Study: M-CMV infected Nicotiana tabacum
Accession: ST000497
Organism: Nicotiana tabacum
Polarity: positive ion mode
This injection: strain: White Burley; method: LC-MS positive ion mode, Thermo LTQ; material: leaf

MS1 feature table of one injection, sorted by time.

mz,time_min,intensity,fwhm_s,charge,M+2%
226.0,1.11,1.2e4,3,-,-
402.9,1.11,1.0e4,3,-,-
543.0,1.11,9.5e3,3,1,-
510.0,1.12,5.3e4,2,1,28
430.9,1.12,4.5e4,3,1,8
306.0,1.12,4.3e4,3,-,-
169.1,1.12,3.8e4,3,-,-
175.0,1.12,3.3e4,2,-,-
107.1,1.12,2.9e4,2,-,-
513.0,1.12,2.5e4,2,-,-
358.1,1.12,1.9e4,3,1,-
402.5,1.12,1.8e4,3,-,-
415.0,1.12,1.7e4,2,-,-
607.9,1.12,1.6e4,2,1,16
475.9,1.12,1.2e4,2,-,-
449.2,1.12,2.0e4,3,-,-
114.1,1.14,4.1e4,2,-,-
220.2,1.14,2.3e4,2,-,-
177.0,1.14,1.8e4,2,-,-
237.1,1.14,1.3e4,3,-,-
229.3,1.15,3.6e4,2,1,-
223.1,1.15,9.8e3,2,-,-
113.1,1.15,9.6e3,3,-,-
286.1,1.15,4.4e4,2,-,-
341.0,1.15,2.7e4,2,-,-
357.1,1.15,2.6e4,1,-,-
231.1,1.15,2.4e4,3,-,-
316.1,1.15,1.4e4,2,-,-
418.1,1.15,1.4e4,2,-,-
194.2,1.16,1.7e4,4,-,-
356.2,1.16,1.5e4,4,-,-
363.1,1.16,4.7e4,2,-,-
362.0,1.16,3.5e4,3,-,-
360.2,1.16,3.0e4,2,-,-
132.2,1.16,2.7e4,2,-,-
422.4,1.16,1.3e4,2,-,-
227.2,1.16,1.1e4,2,-,-
327.0,1.16,9.8e3,2,-,-
314.1,1.17,4.7e4,3,1,-
440.8,1.17,3.9e4,4,-,-
123.1,1.17,3.5e4,3,-,-
638.2,1.17,1.5e4,4,-,-
292.3,1.17,1.1e4,3,-,-
209.2,1.17,1.1e4,4,-,-
223.1,1.21,1.6e4,3,-,-
217.2,1.21,1.2e4,2,-,-
441.8,1.22,1.8e4,5,-,-
111.0,1.22,1.7e4,7,-,-
80.2,1.22,1.4e4,5,-,-
235.7,1.22,1.4e4,5,-,-
423.1,1.22,9.7e3,2,-,-
282.2,1.23,1.2e4,3,-,-
354.7,1.23,1.1e4,2,-,-
247.0,1.24,1.2e4,8,-,-
229.2,1.25,1.2e4,9,-,-
144.1,1.26,4.3e4,2,-,-
138.1,1.26,3.0e4,2,-,-
221.3,1.26,1.3e4,2,-,-
233.9,1.26,9.4e3,7,-,-
515.4,1.26,5.4e4,2,1,-
193.0,1.26,4.4e4,4,-,-
160.2,1.26,4.3e4,7,-,-
215.1,1.26,4.1e4,4,1,-
352.3,1.26,3.8e4,2,1,-
172.1,1.26,3.4e4,2,-,-
406.9,1.26,1.1e4,3,1,-
110.3,1.26,1.1e4,9,-,-
201.0,1.26,1.0e4,6,-,-
292.2,1.27,2.0e4,2,-,-
224.2,1.27,1.5e4,7,-,-
316.1,1.28,5.2e4,4,1,-
439.1,1.28,4.4e4,2,-,-
441.1,1.28,2.6e4,4,-,-
321.3,1.28,2.1e4,2,-,-
214.1,1.28,9.8e3,4,-,-
199.1,1.28,3.6e4,2,-,-
341.3,1.29,2.7e4,2,-,-
344.2,1.29,2.4e4,2,1,-
227.2,1.29,1.4e4,4,-,-
346.2,1.29,1.3e4,2,-,-
200.1,1.30,1.9e4,16,-,-
357.3,1.30,3.2e4,1,1,-
263.2,1.30,2.5e4,3,-,-
341.0,1.30,2.1e4,5,-,-
258.2,1.30,1.5e4,2,-,-
266.0,1.31,1.3e4,5,-,-
339.0,1.31,1.1e4,2,-,-
439.1,1.32,5.6e4,2,1,-
320.9,1.32,2.4e4,2,-,-
256.1,1.32,4.8e4,2,1,-
107.0,1.32,2.8e4,2,-,-
206.1,1.32,2.7e4,3,-,-
267.0,1.32,2.3e4,2,-,-
234.1,1.32,2.0e4,4,-,-
219.2,1.32,1.7e4,2,-,-
290.1,1.32,1.6e4,2,-,-
148.1,1.32,1.6e4,17,-,-
129.2,1.32,1.6e4,4,-,-
516.4,1.32,1.2e4,2,-,-
147.1,1.33,3.9e4,3,-,-
145.1,1.33,2.7e4,40,-,-
221.2,1.33,2.0e4,2,-,-
413.3,1.33,1.4e4,2,1,-
175.1,1.33,1.3e4,3,-,-
288.2,1.33,1.2e4,4,-,-
236.1,1.33,1.2e4,2,-,-
131.1,1.34,2.0e4,3,-,-
274.2,1.34,1.5e4,3,-,-
241.2,1.34,2.6e4,14,-,-
194.1,1.34,1.7e4,11,-,-
346.3,1.34,9.4e3,3,-,-
312.3,1.35,4.1e4,1,1,-
323.3,1.35,2.6e4,6,-,-
160.2,1.35,2.1e4,10,-,-
463.3,1.35,1.1e4,2,-,-
317.1,1.36,2.0e4,2,-,-
268.0,1.36,2.0e4,2,-,-
318.1,1.36,1.9e4,2,-,-
121.1,1.36,1.6e4,2,-,-
378.1,1.36,1.6e4,3,-,-
470.2,1.36,1.4e4,2,1,27
270.2,1.36,1.4e4,5,-,-
322.3,1.36,1.3e4,6,-,-
348.2,1.36,1.1e4,1,-,-
269.3,1.36,1.1e4,3,-,-
424.0,1.36,9.3e3,2,-,-
208.1,1.36,3.4e4,2,-,-
416.2,1.36,3.1e4,2,1,-
232.1,1.36,2.3e4,1,-,-
609.4,1.36,1.4e4,1,1,-
415.4,1.36,1.2e4,1,-,-
316.2,1.36,1.0e4,3,-,-
471.1,1.36,9.7e3,2,-,-
800.9,1.36,9.4e3,1,-,-
375.2,1.37,1.9e4,2,1,-
359.2,1.37,1.8e4,2,-,-
82.8,1.37,1.7e4,11,-,-
366.4,1.37,1.7e4,2,-,-
343.0,1.37,1.6e4,2,-,-
464.2,1.37,1.4e4,2,-,-
340.5,1.37,1.3e4,2,-,-
319.2,1.37,1.3e4,2,-,-
468.3,1.37,1.1e4,2,1,-
259.2,1.37,1.0e4,2,-,-
209.2,1.37,3.2e4,2,-,-
357.3,1.37,3.2e4,1,1,-
337.2,1.37,2.0e4,2,-,-
189.1,1.37,1.8e4,3,-,-
389.4,1.37,1.3e4,2,-,-
238.2,1.37,1.2e4,2,-,-
190.1,1.38,4.1e4,2,-,-
95.5,1.38,2.1e4,3,-,-
142.1,1.38,2.0e4,2,-,-
306.3,1.38,1.8e4,2,-,-
307.2,1.38,1.1e4,1,-,-
262.2,1.38,1.1e4,4,-,-
267.1,1.39,4.1e4,2,-,-
305.2,1.39,3.1e4,2,-,-
113.0,1.39,1.9e4,2,-,-
174.1,1.40,1.7e4,4,-,-
248.1,1.40,1.3e4,4,-,-
325.0,1.40,2.1e4,2,-,-
156.2,1.40,1.4e4,2,-,-
242.2,1.40,1.1e4,7,-,-
260.3,1.42,2.8e4,3,-,-
498.8,1.42,2.4e4,2,1,-
263.2,1.42,1.6e4,2,-,-
234.1,1.42,1.3e4,9,-,-
193.1,1.42,1.2e4,7,-,-
158.2,1.42,2.0e4,3,-,-
219.1,1.42,1.7e4,2,-,-
119.0,1.42,1.5e4,5,-,-
395.5,1.42,1.2e4,2,1,-
192.1,1.43,1.9e4,4,-,-
221.1,1.43,1.9e4,2,-,-
116.0,1.43,1.9e4,10,-,-
300.1,1.45,3.4e4,2,-,-
332.3,1.45,2.1e4,2,-,-
296.1,1.45,2.0e4,2,-,-
301.2,1.45,1.6e4,2,-,-
225.3,1.45,1.5e4,3,-,-
157.1,1.45,3.4e4,2,-,-
236.1,1.45,3.3e4,2,-,-
253.1,1.45,1.5e4,2,-,-
400.2,1.46,2.1e4,2,-,-
298.2,1.47,2.3e4,2,1,-
319.2,1.47,2.2e4,2,1,-
303.3,1.47,1.9e4,5,-,-
411.0,1.47,1.6e4,1,-,-
216.1,1.47,1.2e4,6,-,-
262.2,1.47,1.2e4,2,-,-
263.0,1.47,3.1e4,2,1,-
410.1,1.47,2.2e4,4,-,-
171.1,1.47,2.2e4,4,-,-
435.3,1.47,9.6e3,3,1,-
254.1,1.48,1.5e4,2,-,-
233.2,1.48,1.3e4,7,-,-
414.2,1.48,9.4e3,1,-,-
304.1,1.49,4.2e4,15,-,-
259.2,1.49,2.2e4,2,-,-
475.4,1.49,1.6e4,3,1,-
288.1,1.49,1.2e4,3,-,-
217.1,1.49,1.1e4,16,-,-
105.1,1.49,1.0e4,18,-,-
273.2,1.50,2.2e4,2,-,-
284.1,1.50,1.2e4,2,-,-
314.2,1.50,1.3e4,3,-,-
385.2,1.50,1.3e4,2,1,-
612.3,1.50,1.0e4,1,-,-
446.3,1.50,9.3e3,2,-,-
267.3,1.51,3.8e4,3,-,-
207.2,1.51,1.7e4,7,-,-
431.1,1.51,1.5e4,3,1,-
445.2,1.51,1.3e4,2,-,-
333.3,1.51,1.3e4,2,-,-
252.2,1.51,1.2e4,2,-,-
491.8,1.51,9.3e3,3,-,-
89.1,1.52,4.6e4,2,-,-
356.3,1.52,4.5e4,2,1,10
208.1,1.52,3.0e4,2,-,-
501.9,1.52,1.9e4,2,-,-
219.1,1.52,1.8e4,3,-,-
371.2,1.52,1.7e4,3,-,-
265.1,1.52,1.3e4,4,-,-
322.1,1.52,1.3e4,2,-,-
369.1,1.52,1.0e4,3,-,-
514.2,1.52,1.0e4,3,1,19
339.3,1.52,9.7e3,2,-,-
412.4,1.52,3.3e4,3,-,-
457.4,1.52,1.5e4,2,1,-
83.0,1.52,1.5e4,6,-,-
320.7,1.52,1.2e4,1,-,-
459.2,1.52,1.0e4,2,-,-
479.2,1.53,3.8e4,2,1,-
475.4,1.53,2.5e4,2,1,-
367.3,1.53,2.3e4,2,-,-
368.2,1.53,1.9e4,2,-,-
525.2,1.53,1.5e4,3,1,21
386.7,1.53,1.1e4,2,-,-
460.2,1.53,1.0e4,3,-,-
275.2,1.54,4.5e4,2,1,-
337.3,1.54,2.8e4,2,-,-
384.2,1.54,2.0e4,1,-,-
86.1,1.54,1.3e4,2,-,-
154.1,1.54,1.2e4,2,-,-
370.3,1.54,1.1e4,2,-,-
409.9,1.54,1.1e4,1,-,-
229.2,1.55,1.9e4,2,-,-
306.2,1.56,2.0e4,2,-,-
236.1,1.56,1.9e4,2,-,-
680.2,1.56,5.4e4,2,1,8
314.1,1.56,1.8e4,2,-,-
451.1,1.56,1.6e4,2,1,-
404.0,1.56,1.5e4,2,1,-
446.3,1.56,1.3e4,3,1,-
191.2,1.57,1.8e4,2,-,-
330.2,1.57,1.1e4,2,-,-
319.2,1.58,2.4e4,2,1,12
317.2,1.58,1.2e4,2,-,-
265.9,1.59,2.2e4,2,-,-
261.2,1.59,1.2e4,3,-,-
259.2,1.59,1.2e4,3,-,-
249.1,1.59,1.0e4,3,-,-
569.6,1.59,1.0e4,2,1,-
294.2,1.59,9.4e3,4,-,-
210.0,1.60,4.0e4,12,-,-
189.2,1.60,1.8e4,2,-,-
239.2,1.60,1.1e4,3,-,-
257.2,1.60,1.0e4,3,-,-
146.1,1.61,2.1e4,2,-,-
328.1,1.62,2.2e4,2,-,-
240.2,1.62,4.4e4,2,-,-
203.1,1.62,3.2e4,3,-,-
474.5,1.62,1.4e4,3,1,12
333.3,1.62,1.2e4,3,-,-
238.0,1.63,3.0e4,2,-,-
303.4,1.63,1.5e4,7,-,-
216.2,1.63,1.4e4,7,-,-
298.2,1.63,1.1e4,2,-,-
226.2,1.64,1.4e4,4,-,-
262.2,1.65,1.2e4,2,-,-
245.3,1.65,1.1e4,2,-,-
230.2,1.65,2.9e4,2,1,-
281.1,1.65,1.4e4,9,-,-
268.2,1.65,1.1e4,3,-,-
273.2,1.65,1.0e4,2,-,-
371.2,1.67,1.5e4,3,-,-
275.2,1.68,5.1e4,2,1,-
269.5,1.68,1.9e4,2,-,-
162.1,1.68,1.5e4,6,-,-
253.2,1.68,1.2e4,2,-,-
340.1,1.68,4.9e4,2,1,6
302.2,1.68,1.3e4,2,-,-
211.1,1.69,1.8e4,2,-,-
333.2,1.69,1.5e4,2,-,-
252.2,1.69,1.3e4,2,-,-
374.2,1.69,9.4e3,3,-,-
375.3,1.69,9.3e3,2,-,-
100.0,1.70,3.8e4,2,-,-
307.1,1.70,1.7e4,2,-,-
365.5,1.70,1.4e4,2,-,-
238.1,1.70,1.6e4,3,-,-
326.2,1.70,1.2e4,2,-,-
316.3,1.72,1.6e4,3,-,-
363.3,1.73,1.6e4,2,-,-
335.3,1.74,2.5e4,2,1,-
330.2,1.74,1.4e4,2,-,-
267.2,1.74,1.0e4,3,-,-
383.3,1.75,2.9e4,2,1,-
485.6,1.75,2.8e4,2,1,7
317.2,1.75,1.5e4,3,-,-
312.2,1.75,9.5e3,2,-,-
550.8,1.75,1.4e4,3,1,18
103.1,1.75,1.3e4,22,-,-
262.2,1.76,2.1e4,2,1,-
209.2,1.77,4.0e4,2,-,-
527.0,1.77,3.2e4,1,-,-
303.5,1.77,1.7e4,6,-,-
308.2,1.77,1.3e4,3,-,-
352.0,1.77,1.2e4,4,-,-
128.1,1.78,2.6e4,2,-,-
286.4,1.78,2.3e4,4,-,-
365.1,1.78,1.5e4,2,-,-
114.1,1.78,2.1e4,2,-,-
237.0,1.79,4.3e4,3,-,-
184.1,1.79,3.6e4,3,-,-
281.1,1.79,3.1e4,2,-,-
236.2,1.79,2.0e4,2,-,-
318.1,1.79,1.4e4,2,-,-
242.2,1.81,5.0e4,3,-,-
319.1,1.81,1.3e4,3,-,-
462.0,1.81,1.2e4,2,-,-
492.1,1.81,1.0e4,2,1,-
95.5,1.82,4.9e4,8,-,-
190.2,1.82,1.8e4,3,-,-
335.3,1.82,1.4e4,2,-,-
286.2,1.83,2.7e4,2,-,-
389.4,1.83,1.0e4,2,-,-
328.2,1.83,1.0e4,3,-,-
201.1,1.84,2.8e4,5,-,-
374.2,1.84,1.4e4,2,-,-
177.1,1.84,1.3e4,4,-,-
281.2,1.85,3.2e4,2,-,-
219.2,1.85,1.8e4,2,-,-
301.3,1.85,1.5e4,10,-,-
317.3,1.85,1.1e4,3,-,-
627.6,1.85,9.6e3,2,1,-
282.2,1.86,2.0e4,4,-,-
80.2,1.86,9.5e3,5,-,-
305.2,1.87,2.5e4,10,-,-
481.4,1.87,2.3e4,1,1,11
364.1,1.87,1.7e4,1,-,-
385.1,1.87,9.4e3,3,-,-
485.6,1.88,4.5e4,2,1,-
298.1,1.88,2.9e4,2,-,-
523.3,1.88,1.2e4,2,-,-
440.3,1.88,9.8e3,2,-,-
521.3,1.89,3.6e4,2,-,-
449.9,1.89,1.9e4,2,-,-
382.2,1.89,1.4e4,2,-,-
313.2,1.89,1.1e4,2,-,-
343.3,1.89,4.2e4,2,-,-
452.1,1.89,4.0e4,2,1,-
451.3,1.89,1.8e4,2,-,-
450.4,1.89,1.5e4,2,-,-
742.4,1.89,1.3e4,2,-,-
193.2,1.89,1.1e4,2,-,-
170.2,1.90,3.2e4,2,-,-
194.1,1.90,2.6e4,3,-,-
342.3,1.90,2.3e4,2,-,-
446.2,1.90,1.2e4,2,1,-
441.2,1.90,1.1e4,8,-,-
400.4,1.90,1.1e4,2,-,-
364.7,1.90,1.1e4,2,-,-
627.6,1.90,1.1e4,3,-,-
339.1,1.91,2.8e4,2,-,-
338.1,1.91,2.6e4,2,-,-
337.1,1.91,1.7e4,3,-,-
336.1,1.91,1.3e4,2,-,-
262.1,1.91,1.3e4,2,-,-
340.1,1.91,1.1e4,2,-,-
245.1,1.91,1.1e4,3,-,-
247.2,1.91,1.7e4,4,-,-
352.3,1.91,1.3e4,2,-,-
250.2,1.91,1.2e4,2,-,-
427.3,1.91,1.1e4,4,-,-
549.5,1.91,9.8e3,3,-,-
311.1,1.91,9.5e3,2,-,-
444.0,1.92,4.8e4,2,1,-
330.4,1.92,3.5e4,3,-,-
297.0,1.92,2.6e4,3,-,-
430.2,1.92,1.5e4,2,-,-
435.2,1.92,1.3e4,3,-,-
120.1,1.92,1.2e4,3,-,-
225.2,1.93,3.5e4,3,-,-
419.3,1.93,1.8e4,2,1,20
418.2,1.93,1.4e4,2,-,-
392.2,1.93,1.3e4,2,-,-
269.4,1.93,1.2e4,3,-,-
270.1,1.93,4.0e4,2,1,-
